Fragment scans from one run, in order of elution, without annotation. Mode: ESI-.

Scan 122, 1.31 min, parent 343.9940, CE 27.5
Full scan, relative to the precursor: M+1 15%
91.9772 [114],
103.9216 [137],
158.9632 [144],
164.0728 [128],
166.0204 [105],
227.9851 [257],
245.9943 [117],
256.0153 [493],
286.7059 [107],
300.0050 [1000],
343.9933 [531]

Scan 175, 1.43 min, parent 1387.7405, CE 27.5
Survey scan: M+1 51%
145.0656 [771],
226.0031 [631],
240.0824 [679],
343.9200 [724],
626.8981 [796],
680.9891 [1000],
1193.1764 [824]

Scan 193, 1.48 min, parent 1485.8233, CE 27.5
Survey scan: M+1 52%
112.7185 [747],
128.2655 [731],
158.7297 [897],
375.9279 [1000],
526.3381 [877],
1230.7705 [979]

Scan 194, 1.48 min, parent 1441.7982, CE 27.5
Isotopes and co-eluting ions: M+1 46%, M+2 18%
114.0897 [707],
181.8388 [933],
218.9418 [839],
407.6786 [866],
1016.0267 [1000],
1219.1880 [912],
1344.7831 [886]

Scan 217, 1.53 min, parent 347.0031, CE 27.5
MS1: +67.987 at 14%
67.9804 [106],
68.9139 [118],
79.9578 [138],
91.9725 [168],
91.9776 [140],
153.1690 [114],
257.0085 [829],
285.0078 [132],
328.9932 [1000],
347.0035 [507]

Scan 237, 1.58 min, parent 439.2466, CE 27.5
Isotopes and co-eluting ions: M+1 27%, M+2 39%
91.9724 [723],
91.9776 [1000],
105.9369 [443],
427.2610 [485]

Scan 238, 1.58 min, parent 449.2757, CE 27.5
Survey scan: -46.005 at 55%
53.0548 [599],
55.9760 [613],
60.0051 [562],
91.9771 [1000],
187.8515 [786],
264.8290 [802],
357.1609 [753]

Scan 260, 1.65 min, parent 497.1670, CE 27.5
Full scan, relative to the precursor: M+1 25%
91.9784 [72],
136.9656 [82],
159.8548 [75],
171.9847 [622],
172.9926 [116],
175.0531 [71],
272.2303 [86],
299.7422 [65],
442.2404 [81],
497.1680 [1000]

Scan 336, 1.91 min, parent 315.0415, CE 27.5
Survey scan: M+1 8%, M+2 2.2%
53.9058 [5],
91.9769 [10],
130.0736 [6],
199.0312 [20],
227.0625 [15],
229.0410 [11],
268.7649 [6],
271.0520 [119],
289.0627 [37],
315.0417 [1000]

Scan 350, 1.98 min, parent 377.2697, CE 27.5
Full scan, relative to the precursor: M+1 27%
79.9060 [7],
91.9741 [10],
231.1754 [12],
265.1483 [48],
351.2921 [8],
353.0933 [7],
359.0950 [9],
377.2701 [1000]

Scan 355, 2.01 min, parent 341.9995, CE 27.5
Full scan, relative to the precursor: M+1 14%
91.9740 [358],
102.9341 [356],
225.9900 [235],
238.8997 [262],
254.0208 [470],
298.0109 [1000],
326.1005 [208],
341.9993 [667]

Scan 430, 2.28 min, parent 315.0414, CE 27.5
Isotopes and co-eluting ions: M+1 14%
71.0279 [12],
91.9738 [24],
91.9787 [17],
173.9983 [17],
199.0306 [28],
271.0519 [101],
289.0618 [37],
315.0417 [1000]

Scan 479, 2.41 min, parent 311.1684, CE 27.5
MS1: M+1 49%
91.9772 [31],
101.9600 [11],
109.9381 [11],
136.9030 [14],
149.0988 [12],
152.8049 [11],
183.0126 [18],
226.0607 [11],
249.2224 [80],
293.2132 [35],
311.1690 [1000]

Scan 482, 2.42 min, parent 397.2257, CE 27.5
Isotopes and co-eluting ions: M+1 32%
51.0466 [31],
60.9440 [39],
91.9736 [82],
129.8278 [34],
135.0617 [41],
155.9151 [37],
397.2266 [1000]

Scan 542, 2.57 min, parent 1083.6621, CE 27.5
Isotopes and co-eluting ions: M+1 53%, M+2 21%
224.0698 [65],
242.0802 [22],
279.2331 [1000],
504.3102 [771]

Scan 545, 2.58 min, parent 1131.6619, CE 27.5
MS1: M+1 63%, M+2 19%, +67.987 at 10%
91.9756 [16],
205.1974 [15],
224.0703 [134],
242.0804 [56],
259.2431 [56],
279.2330 [48],
303.2332 [1000],
327.2341 [23],
504.3101 [22],
528.3098 [781],
552.3124 [16]

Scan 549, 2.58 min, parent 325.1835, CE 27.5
91.9759 [29],
183.0130 [18],
325.1845 [1000]

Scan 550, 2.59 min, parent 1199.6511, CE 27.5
91.9766 [475],
112.9869 [1000],
233.2288 [162],
378.4575 [169],
1056.9373 [201],
1117.3093 [258]

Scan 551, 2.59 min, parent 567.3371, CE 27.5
91.9738 [58],
91.9789 [43],
224.0691 [66],
225.0745 [31],
226.0753 [48],
231.1338 [28],
235.0863 [31],
259.9593 [32],
279.2329 [493],
280.2367 [1000],
280.2616 [26],
281.2398 [794],
282.2420 [472],
505.3156 [75],
506.3187 [67],
507.3188 [479]

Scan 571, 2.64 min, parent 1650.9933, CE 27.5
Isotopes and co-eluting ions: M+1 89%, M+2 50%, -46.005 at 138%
133.7831 [51],
171.6029 [59],
177.1270 [63],
180.4677 [63],
259.2452 [65],
279.2329 [456],
290.8458 [67],
303.2335 [625],
331.8617 [67],
458.0475 [72],
504.3095 [503],
528.3108 [1000],
556.9633 [80],
1442.7456 [103]

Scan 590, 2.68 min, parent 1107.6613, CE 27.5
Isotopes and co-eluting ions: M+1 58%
91.9759 [23],
168.0443 [15],
224.0702 [201],
242.0802 [64],
259.2440 [63],
279.2332 [1000],
303.2332 [961],
374.3917 [15],
504.3102 [866],
528.3096 [814],
528.3909 [29]

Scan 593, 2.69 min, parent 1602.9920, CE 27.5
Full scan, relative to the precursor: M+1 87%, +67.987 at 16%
224.0700 [63],
242.0786 [13],
274.1473 [12],
279.2332 [793],
284.7543 [11],
430.3938 [11],
504.3105 [1000],
564.3248 [16],
623.4485 [12],
766.1143 [15],
980.4705 [13]

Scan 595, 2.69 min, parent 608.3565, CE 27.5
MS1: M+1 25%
89.0252 [1000],
91.9722 [21],
91.9788 [20],
224.0705 [17],
279.2331 [185],
504.3107 [54]

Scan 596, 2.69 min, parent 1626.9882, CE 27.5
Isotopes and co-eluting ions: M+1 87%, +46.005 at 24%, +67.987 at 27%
136.2673 [27],
141.5602 [30],
146.8830 [35],
224.0707 [73],
269.6438 [36],
279.2333 [815],
280.5649 [38],
303.2327 [372],
358.8248 [40],
450.7980 [44],
480.1934 [44],
504.3101 [1000],
528.3106 [559]

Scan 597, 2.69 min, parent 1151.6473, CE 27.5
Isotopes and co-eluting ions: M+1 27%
89.0251 [115],
91.9720 [108],
91.9785 [117],
100.8604 [34],
112.9869 [1000],
279.2332 [129],
315.9819 [37],
504.3091 [119],
553.1599 [35],
720.8042 [43],
1037.3727 [38]

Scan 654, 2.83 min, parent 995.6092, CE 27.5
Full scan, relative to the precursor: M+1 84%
91.9757 [257],
108.9644 [189],
149.8901 [201],
279.2331 [1000],
476.2798 [342],
884.7560 [185]

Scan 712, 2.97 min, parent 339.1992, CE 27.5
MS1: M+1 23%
91.9758 [38],
183.0134 [27],
339.2002 [1000]

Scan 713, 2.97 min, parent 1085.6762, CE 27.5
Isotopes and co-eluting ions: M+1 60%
91.9764 [604],
128.8249 [109],
148.8318 [117],
255.2336 [1000],
305.2490 [623],
480.3134 [345],
530.3251 [639],
693.3250 [130]

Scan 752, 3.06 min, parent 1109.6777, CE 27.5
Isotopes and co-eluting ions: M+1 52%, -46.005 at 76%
91.9737 [297],
193.1288 [113],
224.0689 [130],
255.2333 [932],
285.2594 [220],
313.2292 [122],
329.2487 [695],
450.5169 [134],
480.3094 [1000],
554.3234 [803],
574.4003 [156]

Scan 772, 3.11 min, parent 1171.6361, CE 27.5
82.0009 [117],
91.9747 [775],
101.8507 [117],
112.9871 [1000],
132.9859 [115],
143.1680 [119],
180.9748 [111],
186.0315 [156],
270.9048 [124],
316.3007 [132],
429.7835 [128],
541.1531 [145],
1038.1945 [143],
1134.7692 [156],
1140.6686 [154]

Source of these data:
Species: Mus musculus
Mass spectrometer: Thermo Q Exactive Orbitrap
This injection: material: blood plasma; treatment: vehicle; medium: high-fat diet; diet: HFD; chromatography: Reversed phase; Thermo Acclaim C30 (150 x 2.1mm,3um); sample source: Plasma
Data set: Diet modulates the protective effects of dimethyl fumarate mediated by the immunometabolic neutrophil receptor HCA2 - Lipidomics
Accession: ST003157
